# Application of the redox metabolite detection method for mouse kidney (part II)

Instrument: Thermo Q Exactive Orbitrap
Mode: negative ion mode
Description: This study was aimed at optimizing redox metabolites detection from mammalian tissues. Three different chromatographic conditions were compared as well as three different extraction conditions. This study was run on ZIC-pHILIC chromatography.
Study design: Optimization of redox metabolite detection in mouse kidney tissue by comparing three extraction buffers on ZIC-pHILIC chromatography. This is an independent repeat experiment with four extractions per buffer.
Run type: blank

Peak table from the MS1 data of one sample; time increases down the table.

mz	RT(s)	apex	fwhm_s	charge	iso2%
248.054	14	1.3e5	4	-	-
278.163	14	1.2e5	4	-	-
243.106	14	1.2e5	3	-	-
258.134	14	1.1e5	6	-	-
346.166	14	1.1e5	4	-	-
340.204	14	1.1e5	4	-	-
238.073	14	1.1e5	4	-	-
227.129	14	9.9e4	7	-	-
267.143	15	2.2e5	9	-	-
471.250	15	1.8e5	12	-	-
213.186	15	4.2e5	55	-	-
151.040	15	3.8e5	58	-	-
250.036	15	3.7e5	10	-	-
71.014	15	3.5e5	45	-	-
109.077	15	3.3e5	9	-	-
122.025	15	2.7e5	13	-	-
251.165	15	2.5e5	9	-	-
120.548	15	2.3e5	15	-	-
250.145	15	2.3e5	22	-	-
460.218	15	2.0e5	9	-	-
294.135	15	1.9e5	4	-	-
241.071	15	1.9e5	6	-	-
240.088	15	1.8e5	6	-	-
271.227	15	1.7e5	7	-	-
326.140	15	1.6e5	4	-	-
405.212	15	1.6e5	4	-	-
307.130	15	1.6e5	4	-	-
380.186	15	1.5e5	6	-	-
261.097	15	1.4e5	6	-	-
292.119	15	1.3e5	4	-	-
262.108	15	1.3e5	7	-	-
257.239	15	1.3e5	3	-	-
239.871	15	1.3e5	4	-	-
241.119	15	1.2e5	4	-	-
331.130	15	1.2e5	4	-	-
306.194	15	1.1e5	4	-	-
271.082	15	1.1e5	4	-	-
227.112	16	1.4e5	7	-	-
185.155	17	4.5e5	83	-	-
135.030	17	4.5e5	9	-	-
125.900	17	4.0e5	10	-	-
105.019	17	3.1e5	22	-	-
185.118	17	2.9e5	15	-	-
200.174	17	2.9e5	55	-	-
234.106	17	2.8e5	4	-	-
240.114	17	2.5e5	3	-	-
234.872	17	2.0e5	4	-	-
311.176	17	1.9e5	9	-	-
172.142	17	1.7e5	12	-	-
351.160	17	1.7e5	6	-	-
263.140	17	1.6e5	7	-	-
99.009	17	1.6e5	9	-	-
259.082	17	1.6e5	4	-	-
557.271	17	1.6e5	4	-	-
277.155	17	1.4e5	4	-	-
527.260	17	1.4e5	4	-	-
282.098	17	1.3e5	4	-	-
312.164	17	1.3e5	6	-	-
242.220	17	1.3e5	9	-	-
391.207	17	1.3e5	6	-	-
368.191	17	1.2e5	4	-	-
173.082	18	3.7e5	13	-	-
116.934	18	3.5e5	19	-	-
118.041	18	3.3e5	20	-	-
203.092	18	3.2e5	17	-	-
141.092	18	3.0e5	47	-	-
227.071	18	2.9e5	6	-	-
79.957	18	2.9e5	12	-	-
205.159	18	2.0e5	6	-	-
306.182	18	1.9e5	6	-	-
170.046	18	1.9e5	7	-	-
355.098	18	1.8e5	9	-	-
220.117	18	1.8e5	6	-	-
238.156	18	1.7e5	6	-	-
300.076	18	1.7e5	10	-	-
459.327	18	1.6e5	3	-	-
312.172	18	1.6e5	4	-	-
222.113	18	1.6e5	4	-	-
324.145	18	1.5e5	4	-	-
437.229	18	1.5e5	6	-	-
328.175	18	1.5e5	4	-	-
229.108	18	1.4e5	4	-	-
163.062	18	1.4e5	10	-	-
237.871	18	1.4e5	4	-	-
395.197	18	1.3e5	4	-	-
249.170	18	1.3e5	3	-	-
476.240	18	1.2e5	4	-	-
287.113	18	1.1e5	3	-	-
225.113	18	1.0e5	6	-	-
242.119	18	9.8e4	3	-	-
313.129	18	9.7e4	4	-	-
300.659	18	9.6e4	4	-	-
275.099	18	9.5e4	4	-	-
349.176	18	9.3e4	4	-	-
327.108	18	8.3e4	4	-	-
158.127	20	2.9e5	99	-	-
99.045	20	2.8e5	6	-	-
113.024	20	2.6e5	22	-	-
88.004	20	2.3e5	9	-	-
177.066	20	1.8e5	12	-	-
